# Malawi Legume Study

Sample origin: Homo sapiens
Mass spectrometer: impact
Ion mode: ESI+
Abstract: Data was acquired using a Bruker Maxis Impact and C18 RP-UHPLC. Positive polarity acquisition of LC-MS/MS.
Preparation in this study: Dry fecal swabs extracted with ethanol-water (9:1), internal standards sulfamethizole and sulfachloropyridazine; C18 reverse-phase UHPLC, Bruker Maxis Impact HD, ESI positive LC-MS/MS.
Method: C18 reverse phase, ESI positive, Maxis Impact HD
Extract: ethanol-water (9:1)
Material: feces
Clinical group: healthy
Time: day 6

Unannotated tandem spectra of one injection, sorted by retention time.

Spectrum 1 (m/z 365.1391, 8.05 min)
mz_array: [365.1416, 235.1423, 226.9519, 85.0659, 90.9657, 168.0242, 182.9001, 82.9447, 279.1643, 158.9626]
intensity_array: [100.0, 7.2, 6.7, 5.6, 5.5, 5.3, 5.1, 4.9, 4.9, 4.4]

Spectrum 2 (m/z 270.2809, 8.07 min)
mz_array: [230.1420, 231.1293, 95.0881, 132.9876, 189.1043, 230.0851, 224.0988, 199.9671, 97.1003, 232.1283]
intensity_array: [100.0, 41.0, 28.7, 26.2, 22.1, 22.1, 21.3, 19.7, 17.2, 14.8]

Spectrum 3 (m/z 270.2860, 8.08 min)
mz_array: [270.2836, 197.1082, 253.1865, 194.1007, 214.0884, 230.1423, 83.0727, 214.1157, 184.8884, 213.1054]
intensity_array: [100.0, 7.6, 6.1, 5.9, 5.7, 5.7, 5.3, 5.3, 4.8, 4.6]

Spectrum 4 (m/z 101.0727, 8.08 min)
mz_array: [101.0710, 83.0905, 98.0114]
intensity_array: [100.0, 12.4, 6.1]

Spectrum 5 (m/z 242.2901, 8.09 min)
mz_array: [242.2905, 223.0985, 199.0479, 158.9673, 198.1109, 153.0895, 213.9849, 202.1126, 148.1194]
intensity_array: [100.0, 12.5, 9.5, 9.2, 7.5, 6.9, 6.6, 5.9, 5.2]

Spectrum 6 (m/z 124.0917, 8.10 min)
mz_array: [124.0892, 83.0603, 84.0634, 84.0453]
intensity_array: [100.0, 1.3, 1.0, 0.5]

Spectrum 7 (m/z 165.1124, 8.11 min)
mz_array: [124.0893, 125.0862, 107.0605, 83.0661, 81.0438, 148.0927, 84.0452, 149.0876]
intensity_array: [100.0, 10.9, 10.3, 9.3, 9.1, 8.9, 5.0, 4.6]

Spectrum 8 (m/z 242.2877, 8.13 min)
mz_array: [242.2879, 85.1036, 183.0936, 197.0788, 143.8608]
intensity_array: [100.0, 13.8, 6.6, 5.1, 4.8]

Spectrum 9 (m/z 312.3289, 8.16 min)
mz_array: [312.3299, 270.2823, 230.1451, 193.1336, 121.1074, 293.2073, 124.0885, 82.9465, 123.0462, 213.1154]
intensity_array: [100.0, 22.5, 11.5, 10.7, 10.4, 8.0, 7.7, 6.8, 6.8, 6.8]

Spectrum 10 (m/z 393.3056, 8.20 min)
mz_array: [149.0268, 393.3060, 167.0348, 125.1392, 391.2257, 261.1646, 159.0341, 113.0629, 377.3395, 185.9007]
intensity_array: [100.0, 54.1, 16.4, 10.7, 10.7, 9.9, 9.6, 9.3, 8.7, 7.8]

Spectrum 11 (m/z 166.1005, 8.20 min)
mz_array: [124.0898, 166.1018, 125.0826, 133.0661, 125.0642, 81.0443, 148.0852, 107.0612]
intensity_array: [100.0, 84.3, 7.8, 4.8, 3.4, 3.0, 2.8, 2.4]

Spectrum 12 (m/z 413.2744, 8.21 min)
mz_array: [413.2733, 109.1010, 301.1512, 189.0164, 151.1176, 352.8767, 411.3652, 411.2730, 110.1068, 374.2537]
intensity_array: [100.0, 26.2, 15.8, 12.0, 11.0, 10.4, 9.1, 8.5, 8.2, 7.9]

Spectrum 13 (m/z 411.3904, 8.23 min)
mz_array: [109.1041, 81.0735, 409.3495, 97.0670, 147.1210, 110.1003, 123.0466, 83.0886, 226.9485, 128.1186]
intensity_array: [100.0, 19.0, 14.9, 12.2, 10.1, 9.8, 8.7, 8.4, 8.4, 7.9]

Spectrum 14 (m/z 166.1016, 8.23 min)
mz_array: [124.0888, 166.1013, 125.0817, 111.0993, 109.0791, 95.0501, 124.0558, 83.0616, 84.0480, 149.0802]
intensity_array: [100.0, 89.1, 5.7, 4.8, 3.5, 3.4, 3.2, 3.1, 3.1, 3.0]

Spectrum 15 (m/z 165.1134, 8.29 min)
mz_array: [124.0896, 165.1154, 107.0635, 148.0926, 123.0975, 125.0703, 105.0664, 84.0439, 150.0724, 138.1034]
intensity_array: [100.0, 36.3, 21.2, 21.2, 16.4, 14.8, 8.3, 7.3, 4.8, 4.6]

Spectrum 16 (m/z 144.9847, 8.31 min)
mz_array: [121.9681, 144.9844, 85.0422, 123.9670, 104.0476, 121.0103, 131.9641, 122.9745]
intensity_array: [100.0, 29.9, 11.4, 6.1, 5.9, 5.4, 4.7, 2.6]

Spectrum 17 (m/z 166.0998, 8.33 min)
mz_array: [124.0888, 166.1010, 125.0715, 125.0889, 84.0468, 83.0631, 148.0947, 106.0690, 124.0525, 81.0433]
intensity_array: [100.0, 97.9, 16.7, 9.4, 6.0, 5.6, 5.3, 4.6, 3.2, 2.8]

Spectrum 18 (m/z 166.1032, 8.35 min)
mz_array: [166.1013, 124.0888, 125.0814, 83.0626, 107.0608, 149.0748, 143.9759, 124.0228, 81.0460, 126.0775]
intensity_array: [100.0, 75.2, 7.4, 7.2, 5.4, 4.3, 3.0, 2.9, 2.7, 2.5]

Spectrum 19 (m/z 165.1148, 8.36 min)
mz_array: [124.0888, 165.1151, 148.0918, 125.0710, 123.0972, 121.9724, 107.0053, 83.0615, 149.0702, 121.0761]
intensity_array: [100.0, 76.3, 17.4, 14.6, 7.2, 6.6, 5.1, 4.9, 4.9, 4.7]

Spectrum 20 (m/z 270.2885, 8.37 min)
mz_array: [159.0809, 130.1234, 186.1909, 85.1034, 95.0886, 219.1404, 207.9434, 159.0401, 230.1350, 215.1068]
intensity_array: [100.0, 78.1, 75.6, 65.9, 61.0, 61.0, 58.6, 56.1, 56.1, 53.7]

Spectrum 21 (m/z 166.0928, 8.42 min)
mz_array: [124.0899, 125.0711, 125.0900, 84.0686, 109.0397, 145.0490, 123.0959, 139.0608, 120.0869, 152.0143]
intensity_array: [100.0, 10.6, 10.1, 4.4, 4.3, 3.9, 3.1, 3.1, 3.0, 3.0]

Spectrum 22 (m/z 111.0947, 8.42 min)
mz_array: [106.0181, 97.0101, 111.0945, 107.0161, 88.0066, 79.0008, 108.9315, 100.0136]
intensity_array: [100.0, 84.3, 69.3, 20.9, 19.6, 17.0, 11.8, 11.1]

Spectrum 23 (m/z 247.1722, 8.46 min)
mz_array: [124.0902, 148.0906, 247.1744, 165.1179, 186.1258, 107.9703, 175.0580, 230.1436, 186.0344, 181.9821]
intensity_array: [100.0, 12.9, 12.3, 9.3, 4.8, 4.6, 4.5, 4.5, 4.1, 3.6]

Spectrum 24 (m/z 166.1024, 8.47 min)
mz_array: [124.0899, 166.1017, 148.0887, 125.0739, 107.0630, 123.0911, 86.0952, 84.0455, 124.0553]
intensity_array: [100.0, 97.3, 12.5, 11.0, 7.5, 5.4, 3.1, 2.9, 2.3]

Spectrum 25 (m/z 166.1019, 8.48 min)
mz_array: [166.0981, 124.0881, 148.0862, 125.0898, 107.0642, 125.0753, 149.0804, 84.0427, 126.0330, 125.9020]
intensity_array: [100.0, 88.2, 5.1, 4.7, 4.0, 3.4, 3.3, 3.2, 2.9, 2.7]

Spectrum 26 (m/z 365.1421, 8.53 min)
mz_array: [226.9551, 184.8908, 90.9809, 253.9834, 158.9647, 324.8288, 202.8980, 228.1289, 240.9261, 179.0667]
intensity_array: [100.0, 75.0, 56.2, 48.7, 46.3, 40.0, 36.2, 35.0, 35.0, 32.5]

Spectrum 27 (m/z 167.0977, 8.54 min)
mz_array: [124.0865, 125.0729, 125.0903, 149.0991, 151.0126, 84.0443, 83.0600, 144.9444, 126.0635, 85.0377]
intensity_array: [100.0, 17.3, 11.4, 8.4, 8.3, 5.6, 5.4, 4.0, 3.4, 3.0]

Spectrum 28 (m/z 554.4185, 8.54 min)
mz_array: [551.3736, 551.6260, 551.7102, 552.0376, 90.9771, 552.3692, 552.3290, 158.9588, 206.1395, 101.0751]
intensity_array: [100.0, 72.3, 38.1, 23.9, 23.5, 15.2, 14.5, 13.5, 13.1, 12.8]

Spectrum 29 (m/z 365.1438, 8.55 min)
mz_array: [158.9652, 226.9494, 80.9507, 363.1795, 90.9814, 184.8869, 242.9924, 82.9473, 209.0807, 211.0619]
intensity_array: [100.0, 99.1, 36.5, 34.8, 33.0, 32.2, 28.7, 27.8, 27.0, 26.1]

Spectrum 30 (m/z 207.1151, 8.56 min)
mz_array: [165.1143, 148.0880, 83.0619, 125.0729, 178.1168, 148.9742, 150.0704, 165.0785, 92.0522, 160.0524]
intensity_array: [100.0, 49.1, 34.2, 11.9, 10.4, 10.0, 9.7, 9.7, 8.9, 8.9]

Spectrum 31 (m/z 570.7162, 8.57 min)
mz_array: [570.7159, 186.1212, 184.8935, 233.1723, 200.9549, 80.9493, 568.3970, 568.5745, 273.1819, 226.9493]
intensity_array: [100.0, 28.2, 24.8, 24.8, 24.3, 23.3, 21.3, 20.8, 18.3, 16.8]

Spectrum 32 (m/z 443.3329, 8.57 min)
mz_array: [443.3366, 441.3010, 184.8916, 331.9602, 107.9697, 226.9478, 441.2246, 260.8794, 311.1534, 261.1568]
intensity_array: [100.0, 23.9, 17.3, 13.2, 11.0, 10.4, 9.4, 8.8, 8.2, 7.6]

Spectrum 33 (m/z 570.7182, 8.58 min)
mz_array: [570.7192, 186.1245, 117.0890, 568.5616, 97.0663, 81.0322, 305.8696, 250.9044, 143.0445, 273.2007]
intensity_array: [100.0, 33.7, 25.1, 22.6, 13.1, 11.4, 11.4, 10.2, 9.4, 9.2]

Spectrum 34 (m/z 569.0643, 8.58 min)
mz_array: [226.9498, 282.2805, 301.2849, 81.0309, 184.8907, 294.9448, 337.1324, 215.1464, 338.1046, 186.1198]
intensity_array: [100.0, 98.7, 68.0, 61.5, 56.4, 51.3, 51.3, 47.4, 43.6, 42.3]

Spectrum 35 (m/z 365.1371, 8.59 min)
mz_array: [365.1329, 184.8896, 158.9654, 252.8761, 226.9571, 138.0650, 247.0942, 338.1774, 363.1470, 90.9751]
intensity_array: [100.0, 14.4, 10.8, 9.7, 8.6, 7.8, 6.4, 6.4, 6.1, 5.8]

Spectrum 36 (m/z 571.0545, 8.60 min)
mz_array: [571.0562, 117.0907, 81.0322, 184.8929, 273.1833, 186.1238, 568.4102, 569.4043, 215.1474, 185.8801]
intensity_array: [100.0, 17.5, 11.4, 10.6, 8.6, 8.0, 6.4, 5.6, 5.1, 4.6]

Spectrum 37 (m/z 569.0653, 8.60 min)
mz_array: [186.1246, 81.0305, 226.9512, 233.1684, 90.9758, 566.5547, 196.9711, 298.2673, 302.2020, 567.4247]
intensity_array: [100.0, 68.6, 55.2, 47.6, 43.8, 43.8, 41.9, 40.0, 36.2, 36.2]

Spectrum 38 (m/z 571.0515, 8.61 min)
mz_array: [571.0543, 568.5658, 117.0885, 81.0312, 186.1270, 226.9526, 82.0342, 291.2050, 317.8788, 569.4008]
intensity_array: [100.0, 11.8, 7.6, 7.4, 5.5, 5.5, 4.7, 4.5, 4.5, 4.5]

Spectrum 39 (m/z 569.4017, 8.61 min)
mz_array: [247.8334, 186.1267, 99.0811, 117.0896, 566.6021, 302.2102, 389.2550, 567.8956, 416.2123, 187.1278]
intensity_array: [100.0, 81.7, 67.6, 64.8, 63.4, 56.3, 54.9, 54.9, 53.5, 50.7]

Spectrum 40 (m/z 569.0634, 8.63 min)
mz_array: [186.1197, 282.2815, 175.1347, 81.0313, 291.2075, 117.0913, 565.8680, 184.8884, 215.1502, 431.8678]
intensity_array: [100.0, 98.8, 92.9, 78.8, 70.6, 60.0, 55.3, 52.9, 47.1, 45.9]

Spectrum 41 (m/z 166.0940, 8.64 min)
mz_array: [124.0874, 84.0430, 148.0867, 125.0732, 83.0620, 135.0928, 164.0881, 81.0453, 80.9494, 105.0363]
intensity_array: [100.0, 13.6, 13.5, 7.9, 5.9, 2.9, 2.8, 2.7, 2.4, 2.4]

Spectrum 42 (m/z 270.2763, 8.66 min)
mz_array: [270.2791, 230.1371, 231.1222, 189.1071, 188.1041, 231.0947, 226.1134, 162.1020, 139.0705, 233.0361]
intensity_array: [100.0, 16.4, 8.4, 7.1, 6.9, 6.0, 5.8, 5.3, 4.9, 4.9]

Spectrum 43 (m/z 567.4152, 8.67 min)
mz_array: [282.2794, 565.5646, 186.1232, 273.1802, 117.0885, 175.1337, 310.3150, 244.1681, 564.3798, 389.2531]
intensity_array: [100.0, 96.2, 84.1, 69.7, 66.7, 65.9, 65.9, 65.1, 59.9, 56.8]

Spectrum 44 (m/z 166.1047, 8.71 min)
mz_array: [124.0866, 148.0880, 125.0855, 149.0728, 150.0627, 123.0924, 81.0458, 134.0984, 122.0966, 83.0603]
intensity_array: [100.0, 15.8, 12.5, 5.3, 2.7, 2.6, 2.5, 2.5, 2.4, 2.1]

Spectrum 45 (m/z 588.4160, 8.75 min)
mz_array: [215.1476, 81.0300, 233.1740, 186.1246, 244.1618, 117.0895, 343.1614, 553.8678, 287.0011, 248.1646]
intensity_array: [100.0, 89.7, 63.9, 46.3, 44.8, 41.9, 34.6, 34.6, 31.6, 30.1]

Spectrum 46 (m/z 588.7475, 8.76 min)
mz_array: [175.1322, 118.0961, 273.1876, 235.9570, 248.1789, 306.2110, 117.0903, 195.9793, 184.8912, 362.1231]
intensity_array: [100.0, 74.1, 65.9, 54.1, 52.9, 49.4, 47.0, 42.3, 41.2, 41.2]

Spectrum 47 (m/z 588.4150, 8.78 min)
mz_array: [117.0896, 186.1215, 291.2130, 244.1649, 215.1463, 175.1341, 302.2016, 233.1802, 468.3271, 521.4568]
intensity_array: [100.0, 100.0, 67.7, 62.3, 56.1, 49.2, 43.1, 41.5, 33.9, 33.9]

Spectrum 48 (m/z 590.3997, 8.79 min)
mz_array: [590.4006, 587.5493, 588.5530, 186.1240, 215.1456, 244.1679, 81.0309, 588.3948, 273.1874, 267.1866]
intensity_array: [100.0, 77.8, 50.6, 16.5, 8.6, 8.4, 8.2, 6.4, 4.8, 4.7]

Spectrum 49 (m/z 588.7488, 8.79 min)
mz_array: [186.1244, 117.0922, 215.1468, 233.1761, 244.1681, 115.0807, 175.1357, 304.2151, 157.0869, 248.1633]
intensity_array: [100.0, 63.9, 41.6, 37.4, 34.7, 21.6, 20.6, 19.7, 17.1, 16.1]

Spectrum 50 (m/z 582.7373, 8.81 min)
mz_array: [233.1770, 186.1266, 117.0898, 184.8976, 175.1305, 311.2206, 559.3766, 256.1691, 273.1818, 446.8058]
intensity_array: [100.0, 94.4, 78.9, 71.8, 67.6, 62.0, 59.1, 57.7, 56.3, 52.1]

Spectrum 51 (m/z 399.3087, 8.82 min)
mz_array: [399.3112, 397.2917, 190.9055, 85.0278, 184.8903, 284.7867, 121.0993, 271.1182, 107.9678, 182.8908]
intensity_array: [100.0, 16.8, 13.0, 10.9, 9.7, 7.6, 7.1, 6.9, 6.2, 6.2]

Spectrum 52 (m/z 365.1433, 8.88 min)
mz_array: [158.9652, 90.9757, 363.1736, 226.9491, 244.9873, 93.0721, 291.2292, 123.0744, 252.8594, 306.1174]
intensity_array: [100.0, 69.7, 60.7, 58.5, 40.5, 30.4, 30.4, 29.2, 28.1, 27.0]

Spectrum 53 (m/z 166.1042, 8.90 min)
mz_array: [124.0878, 107.0590, 148.0883, 125.0712, 125.0839, 83.0603, 151.0176, 149.0819, 124.1443, 131.0835]
intensity_array: [100.0, 10.3, 9.0, 8.3, 6.5, 3.9, 2.6, 2.5, 2.3, 2.3]

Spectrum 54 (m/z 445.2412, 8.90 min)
mz_array: [443.3377, 445.2383, 443.2575, 211.0108, 266.0017, 227.9558, 101.0736, 203.0946, 137.0582, 342.7725]
intensity_array: [100.0, 85.7, 15.3, 10.9, 8.5, 7.7, 7.5, 7.5, 7.3, 7.3]

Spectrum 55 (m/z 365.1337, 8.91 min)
mz_array: [365.1370, 90.9768, 158.9702, 252.8728, 226.9495, 293.2914, 363.1509, 363.2592, 167.0487, 176.0020]
intensity_array: [100.0, 14.2, 14.0, 10.3, 8.3, 5.9, 5.7, 5.1, 5.0, 5.0]

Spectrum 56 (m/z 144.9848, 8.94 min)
mz_array: [121.9662, 144.9821, 131.9611, 122.9686, 85.0406, 123.9624]
intensity_array: [100.0, 30.0, 10.4, 5.0, 3.8, 3.3]

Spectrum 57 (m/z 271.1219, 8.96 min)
mz_array: [230.1400, 210.1388, 135.0022, 77.9671, 231.1436, 149.0684, 253.1295, 120.0807, 233.0731, 151.1148]
intensity_array: [100.0, 35.6, 30.1, 21.2, 19.2, 17.1, 17.1, 16.4, 15.7, 15.1]

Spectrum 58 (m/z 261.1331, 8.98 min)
mz_array: [261.1315, 90.9779, 126.0273, 160.0880, 192.1203, 158.9626, 116.9734, 139.1077, 178.1378, 236.0855]
intensity_array: [100.0, 22.9, 20.6, 9.8, 9.8, 8.5, 8.2, 8.2, 8.2, 7.8]

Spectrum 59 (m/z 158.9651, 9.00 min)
mz_array: [90.9769, 118.0398, 119.0736, 141.0530, 135.9680, 158.9656]
intensity_array: [100.0, 9.4, 6.8, 6.5, 6.2, 5.2]

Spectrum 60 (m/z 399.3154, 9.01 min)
mz_array: [284.8171, 184.8882, 397.3412, 80.9479, 190.9028, 397.2898, 175.9549, 189.0677, 228.8803, 314.9880]
intensity_array: [100.0, 69.0, 69.0, 47.0, 43.0, 37.0, 36.0, 31.0, 28.0, 28.0]

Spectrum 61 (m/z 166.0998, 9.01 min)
mz_array: [166.0984, 124.0873, 125.0817, 148.0867, 84.0459, 149.0743, 107.0591, 123.0848, 151.0149, 126.0805]
intensity_array: [100.0, 89.6, 11.6, 11.5, 8.7, 4.1, 2.8, 2.8, 2.7, 2.2]

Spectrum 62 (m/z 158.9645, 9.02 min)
mz_array: [90.9759, 117.0631, 141.1106, 115.9630]
intensity_array: [100.0, 7.0, 5.9, 5.1]

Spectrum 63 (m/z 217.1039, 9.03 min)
mz_array: [217.1053, 80.9488, 90.9753, 137.0671, 134.0701, 187.1110, 199.0136]
intensity_array: [100.0, 29.6, 18.3, 5.3, 4.4, 3.5, 3.4]

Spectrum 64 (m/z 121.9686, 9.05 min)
mz_array: [121.9667, 83.0603, 80.0408, 95.0587, 81.0457, 98.9538]
intensity_array: [100.0, 16.0, 12.4, 12.4, 11.9, 8.8]

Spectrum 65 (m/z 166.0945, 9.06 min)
mz_array: [166.0976, 124.0873, 125.0730, 125.0859, 148.0881, 149.0862, 107.0630, 81.0436, 83.0600, 108.0766]
intensity_array: [100.0, 67.8, 4.8, 3.5, 3.1, 2.5, 2.5, 2.1, 2.1, 1.8]

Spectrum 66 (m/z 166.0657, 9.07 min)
mz_array: [124.0872, 125.0823, 148.0889, 166.0641, 123.0946, 107.0608, 83.0569, 85.0396, 133.9810, 124.0574]
intensity_array: [100.0, 12.2, 8.2, 7.5, 7.0, 6.2, 3.8, 3.0, 2.7, 2.5]

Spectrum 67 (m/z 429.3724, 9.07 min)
mz_array: [427.3081, 429.3772, 226.9524, 90.9766, 158.9638, 165.0904, 184.8902, 166.0923, 233.1441, 245.1355]
intensity_array: [100.0, 58.6, 51.9, 47.8, 23.0, 19.0, 18.3, 18.0, 15.9, 13.2]

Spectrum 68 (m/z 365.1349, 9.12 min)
mz_array: [365.1371, 226.9527, 90.9769, 158.9646, 184.8887, 363.2460, 305.1768, 363.1933, 132.0721, 231.0605]
intensity_array: [100.0, 22.9, 9.0, 8.5, 4.5, 4.0, 3.8, 2.9, 2.8, 2.8]

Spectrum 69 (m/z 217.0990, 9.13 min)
mz_array: [80.9482, 90.9775, 120.0804, 162.1005, 107.0611, 82.9395, 150.0661, 173.9819, 87.9774, 82.0265]
intensity_array: [100.0, 69.4, 15.3, 15.3, 14.4, 13.4, 13.4, 12.4, 11.0, 10.1]

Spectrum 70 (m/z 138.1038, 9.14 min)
mz_array: [138.1031, 121.0720, 122.0847]
intensity_array: [100.0, 14.5, 9.1]

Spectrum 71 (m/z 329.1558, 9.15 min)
mz_array: [329.1602, 90.9765, 207.1233, 327.2574, 283.1465, 158.9609, 163.0946, 327.1798, 149.0564, 191.0262]
intensity_array: [100.0, 40.2, 13.6, 12.0, 9.1, 7.4, 7.0, 6.8, 6.4, 5.8]

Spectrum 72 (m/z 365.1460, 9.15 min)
mz_array: [226.9499, 158.9639, 184.8847, 90.9403, 90.9773, 308.2281, 250.8917, 295.1902, 363.1702, 273.9805]
intensity_array: [100.0, 56.5, 36.1, 35.2, 35.2, 31.5, 30.6, 26.9, 25.9, 25.0]

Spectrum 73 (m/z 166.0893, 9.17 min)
mz_array: [124.0871, 125.0830, 148.0871, 149.0713, 84.0484, 150.0694, 157.0296]
intensity_array: [100.0, 11.6, 10.7, 3.7, 2.7, 2.5, 2.1]

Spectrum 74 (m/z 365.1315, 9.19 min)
mz_array: [90.9762, 158.9644, 226.9538, 184.8868, 363.1964, 168.0437, 215.0084, 195.1047, 305.1404, 244.0407]
intensity_array: [100.0, 58.0, 39.0, 28.0, 19.5, 18.0, 17.0, 14.0, 13.0, 12.0]

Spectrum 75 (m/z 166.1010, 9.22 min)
mz_array: [166.0982, 124.0880, 125.0709, 148.0859, 107.0590, 83.0640, 82.0243, 124.1441, 103.1409, 150.0764]
intensity_array: [100.0, 89.7, 11.1, 7.8, 5.4, 2.5, 2.2, 2.0, 2.0, 2.0]

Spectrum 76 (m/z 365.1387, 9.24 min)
mz_array: [365.1404, 90.9787, 158.9664, 226.9508, 184.8886, 363.2118, 163.0072, 191.0278, 168.0305, 230.0339]
intensity_array: [100.0, 29.8, 22.9, 18.3, 10.5, 10.1, 8.0, 6.3, 6.1, 5.9]

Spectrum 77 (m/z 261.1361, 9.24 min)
mz_array: [126.0274, 158.9613, 133.0590, 148.0117, 138.1028, 149.0125, 152.9635, 179.0777, 243.0974, 173.0854]
intensity_array: [100.0, 83.7, 72.1, 65.1, 58.1, 55.8, 53.5, 51.2, 51.2, 46.5]

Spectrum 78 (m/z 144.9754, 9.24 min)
mz_array: [121.9661, 131.9626, 104.0452, 122.9731, 85.0408, 103.9567, 81.9826]
intensity_array: [100.0, 12.2, 4.4, 3.9, 2.9, 2.3, 2.1]

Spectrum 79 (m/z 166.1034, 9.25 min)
mz_array: [124.0875, 125.0848, 148.0859, 84.0444, 149.0964, 83.0614, 149.0722]
intensity_array: [100.0, 10.0, 8.4, 3.6, 3.3, 2.6, 2.4]

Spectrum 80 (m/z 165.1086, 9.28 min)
mz_array: [124.0870, 148.0896, 125.0913, 125.0701, 107.0582, 124.0523, 97.0548, 123.0912, 137.0958, 149.0774]
intensity_array: [100.0, 21.8, 13.2, 7.5, 6.9, 4.8, 4.4, 4.1, 4.1, 3.2]

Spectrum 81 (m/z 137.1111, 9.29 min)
mz_array: [137.1080, 96.0675, 95.0810, 120.0846, 122.0854, 98.0590, 110.0698]
intensity_array: [100.0, 9.5, 5.2, 4.6, 4.2, 4.0, 3.8]

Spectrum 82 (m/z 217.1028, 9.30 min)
mz_array: [217.1037, 90.9769, 80.9497, 147.0792, 201.1244, 213.1042, 148.9310, 177.1105, 121.0813, 135.0961]
intensity_array: [100.0, 21.6, 18.4, 4.6, 3.8, 3.8, 3.7, 3.7, 3.0, 2.9]

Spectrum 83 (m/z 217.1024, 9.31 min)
mz_array: [217.1039, 80.9462, 82.9452, 159.0911, 201.1152, 173.9870]
intensity_array: [100.0, 13.1, 4.8, 4.8, 3.4, 1.9]

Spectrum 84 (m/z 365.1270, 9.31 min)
mz_array: [226.9539, 90.9765, 158.9647, 363.1820, 184.8914, 363.2144, 230.9878, 219.0590, 204.1041, 252.8689]
intensity_array: [100.0, 53.0, 44.8, 21.1, 20.1, 18.3, 11.1, 10.4, 9.7, 9.7]

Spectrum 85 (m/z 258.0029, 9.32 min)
mz_array: [90.9764, 190.0264, 188.9770, 91.9799, 90.9465, 108.0829, 200.0384, 85.1007, 148.0128, 228.1231]
intensity_array: [100.0, 23.2, 9.9, 8.9, 8.4, 7.6, 7.6, 7.1, 7.1, 7.1]

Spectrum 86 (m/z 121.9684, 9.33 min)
mz_array: [121.9670, 83.0581, 95.0587]
intensity_array: [100.0, 18.6, 9.1]

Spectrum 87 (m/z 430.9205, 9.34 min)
mz_array: [226.9501, 429.2900, 90.9795, 158.9628, 184.8890, 212.0153, 233.0244, 169.0359, 160.9662, 297.0767]
intensity_array: [100.0, 43.4, 27.1, 25.1, 20.8, 11.5, 9.8, 9.6, 9.0, 9.0]

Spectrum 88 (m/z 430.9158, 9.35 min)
mz_array: [226.9525, 429.2835, 429.3112, 158.9628, 428.3104, 90.9763, 80.9486, 197.1275, 357.1399, 107.9671]
intensity_array: [100.0, 69.4, 46.7, 32.6, 28.2, 20.6, 16.1, 15.5, 15.1, 11.7]

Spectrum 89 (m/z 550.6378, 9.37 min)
mz_array: [191.0124, 521.0289, 80.9475, 234.0283, 365.0483, 536.5042, 203.0664, 243.9494, 309.1904, 158.9673]
intensity_array: [100.0, 94.1, 72.5, 64.7, 64.7, 64.7, 62.7, 62.7, 62.7, 58.8]

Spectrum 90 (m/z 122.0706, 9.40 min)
mz_array: [122.0709, 103.9587]
intensity_array: [100.0, 19.5]

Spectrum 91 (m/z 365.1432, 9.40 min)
mz_array: [158.9634, 90.9764, 226.9500, 252.8748, 184.8890, 363.1287, 363.2096, 163.0009, 170.0257, 227.0276]
intensity_array: [100.0, 83.8, 52.0, 40.6, 33.8, 20.9, 20.9, 18.9, 18.9, 18.9]

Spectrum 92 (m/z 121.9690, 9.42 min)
mz_array: [121.9652, 96.0842, 107.0604]
intensity_array: [100.0, 10.5, 8.2]

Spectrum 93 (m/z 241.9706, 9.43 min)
mz_array: [107.9665, 90.9767, 174.1057, 226.1137, 200.1446, 86.1054, 173.9882, 184.8934, 223.1316, 119.0824]
intensity_array: [100.0, 76.0, 42.7, 42.7, 40.0, 38.7, 34.7, 30.7, 28.0, 22.7]

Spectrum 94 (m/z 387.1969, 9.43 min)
mz_array: [385.2595, 184.8877, 252.8763, 169.0338, 385.1792, 80.9486, 385.2176, 216.9196, 385.3029, 341.1980]
intensity_array: [100.0, 68.2, 53.8, 50.8, 46.2, 45.5, 44.0, 37.1, 36.4, 35.6]

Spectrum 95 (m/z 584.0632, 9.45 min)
mz_array: [582.3734, 584.0651, 581.2802, 177.1171, 263.9558, 195.9722, 206.1422, 226.9476, 582.5392, 565.5453]
intensity_array: [100.0, 40.5, 29.8, 25.8, 25.8, 25.3, 25.3, 18.7, 18.7, 16.9]

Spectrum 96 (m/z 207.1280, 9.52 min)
mz_array: [165.1131, 150.0680, 148.0880, 166.1005, 164.1133, 161.0699, 190.1185, 127.0495, 158.0924, 85.0439]
intensity_array: [100.0, 20.1, 16.4, 12.9, 10.7, 10.1, 8.8, 8.5, 8.5, 7.9]

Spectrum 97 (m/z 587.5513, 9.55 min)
mz_array: [587.5475, 585.0513, 368.9510, 584.3824, 162.9963, 584.7355, 321.9236, 585.3702, 184.8891, 158.9661]
intensity_array: [100.0, 9.6, 8.4, 7.6, 6.6, 6.4, 6.2, 6.1, 5.4, 5.2]

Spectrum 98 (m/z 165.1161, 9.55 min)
mz_array: [124.0873, 165.1159, 125.0700, 148.0851, 123.0783, 93.0177, 80.0494, 79.0515, 135.0851, 83.0601]
intensity_array: [100.0, 33.6, 8.1, 6.8, 3.2, 3.1, 3.0, 2.9, 2.9, 2.8]

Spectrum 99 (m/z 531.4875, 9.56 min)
mz_array: [531.4869, 226.9510, 158.9633, 529.3309, 195.9673, 190.0242, 368.9480, 255.1190, 529.3716, 166.9114]
intensity_array: [100.0, 51.0, 19.3, 11.6, 11.1, 10.1, 9.0, 8.8, 8.8, 8.4]

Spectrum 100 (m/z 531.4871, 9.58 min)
mz_array: [531.4855, 226.9522, 90.9774, 158.9660, 436.9421, 529.3701, 191.0170, 162.0220, 226.9145, 195.9691]
intensity_array: [100.0, 13.0, 4.6, 4.1, 4.1, 3.8, 3.0, 2.3, 2.3, 2.0]

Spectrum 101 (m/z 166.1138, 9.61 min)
mz_array: [124.0877, 125.0726, 107.0604, 124.0605, 85.0389, 95.9600, 148.0874, 84.0368, 111.0882, 82.0250]
intensity_array: [100.0, 8.6, 7.2, 4.8, 4.0, 4.0, 4.0, 2.9, 2.7, 2.4]

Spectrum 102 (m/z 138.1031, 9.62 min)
mz_array: [138.1010, 97.0773, 123.0770, 110.0282]
intensity_array: [100.0, 19.5, 6.4, 4.3]

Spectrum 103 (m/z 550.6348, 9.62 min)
mz_array: [550.6300, 90.9782, 87.0459, 548.5103, 295.1540, 473.4248, 548.3771, 168.0413, 548.3394, 145.0859]
intensity_array: [100.0, 9.9, 8.5, 7.9, 6.0, 5.3, 5.3, 5.0, 4.8, 4.7]

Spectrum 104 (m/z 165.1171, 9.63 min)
mz_array: [124.0871, 148.0888, 125.0837, 123.0933, 83.0609, 107.0592, 123.0688, 137.0976, 108.0433, 122.0691]
intensity_array: [100.0, 27.4, 15.2, 6.8, 5.8, 3.7, 3.6, 3.1, 2.8, 2.7]

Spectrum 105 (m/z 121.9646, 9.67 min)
mz_array: [121.9668, 82.0643, 98.9494]
intensity_array: [100.0, 13.2, 8.6]

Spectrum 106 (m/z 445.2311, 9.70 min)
mz_array: [445.2377, 443.3355, 443.2302, 443.2638, 343.1887, 262.1807, 196.9308, 185.0815, 263.9496, 232.9099]
intensity_array: [100.0, 69.8, 10.8, 7.2, 6.1, 5.6, 5.4, 5.3, 5.3, 4.8]

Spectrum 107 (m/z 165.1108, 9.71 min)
mz_array: [124.0873, 81.0435, 148.0856, 125.0713, 125.0896, 84.0404, 100.0754, 123.0918, 97.0781, 149.1021]
intensity_array: [100.0, 12.9, 11.8, 9.4, 9.0, 5.4, 4.9, 4.3, 4.0, 4.0]

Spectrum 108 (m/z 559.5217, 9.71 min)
mz_array: [559.5195, 557.3759, 226.9557, 90.9775, 346.9785, 197.0778, 515.3171, 516.3263, 557.2877, 203.1273]
intensity_array: [100.0, 29.3, 26.5, 20.7, 17.1, 14.9, 13.4, 12.5, 11.6, 10.1]

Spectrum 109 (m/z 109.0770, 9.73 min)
mz_array: [109.0771, 93.0438]
intensity_array: [100.0, 9.5]

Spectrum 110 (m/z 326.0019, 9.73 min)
mz_array: [90.9766, 158.9639, 87.0431, 158.9351, 191.0196, 125.1295, 213.9822, 257.9337, 255.1297, 239.9870]
intensity_array: [100.0, 27.6, 7.0, 6.0, 6.0, 5.8, 5.6, 5.3, 5.1, 4.7]

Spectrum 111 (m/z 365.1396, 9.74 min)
mz_array: [365.1391, 226.9518, 90.9782, 158.9667, 363.1803, 255.0569, 222.1002, 114.9768, 305.1378, 237.1130]
intensity_array: [100.0, 26.7, 25.5, 12.8, 6.9, 6.0, 5.4, 4.6, 4.6, 4.5]

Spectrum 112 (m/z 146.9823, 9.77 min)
mz_array: [123.9645, 146.9820, 133.9586, 121.9675, 122.0806, 131.9607, 80.9491]
intensity_array: [100.0, 27.3, 4.5, 3.1, 2.4, 2.4, 2.2]

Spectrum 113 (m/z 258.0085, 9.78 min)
mz_array: [90.9757, 104.0058, 217.1109, 190.9776, 190.0173, 100.1114, 179.0815, 191.0200, 87.9786, 189.0735]
intensity_array: [100.0, 14.6, 14.3, 8.6, 8.1, 7.3, 7.3, 7.3, 7.0, 6.2]

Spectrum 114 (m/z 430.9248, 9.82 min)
mz_array: [226.9529, 429.2834, 158.9648, 90.9791, 428.3042, 80.9465, 189.0873, 345.2155, 360.9697, 162.1307]
intensity_array: [100.0, 52.6, 41.3, 28.2, 16.3, 8.6, 8.3, 8.0, 8.0, 7.8]

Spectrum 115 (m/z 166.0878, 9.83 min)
mz_array: [124.0864, 125.0836, 148.0871, 149.0746, 83.0627, 107.0642, 81.0420, 120.0825, 108.0054, 126.0817]
intensity_array: [100.0, 12.4, 12.0, 8.1, 6.2, 5.4, 4.5, 3.0, 2.9, 2.8]

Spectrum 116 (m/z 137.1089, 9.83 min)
mz_array: [137.1088, 123.0860]
intensity_array: [100.0, 5.0]

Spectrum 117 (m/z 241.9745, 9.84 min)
mz_array: [148.0869, 90.9765, 226.1122, 172.9814, 90.9615, 107.9669, 201.1370, 185.1034, 119.0628, 188.1147]
intensity_array: [100.0, 97.2, 86.1, 75.0, 72.2, 66.7, 66.7, 55.6, 52.8, 52.8]

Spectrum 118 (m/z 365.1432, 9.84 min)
mz_array: [226.9499, 90.9760, 158.9635, 184.8891, 168.0412, 305.1344, 362.9533, 163.0003, 96.8839, 363.1772]
intensity_array: [100.0, 95.3, 57.6, 17.4, 17.0, 17.0, 17.0, 16.5, 15.7, 15.3]
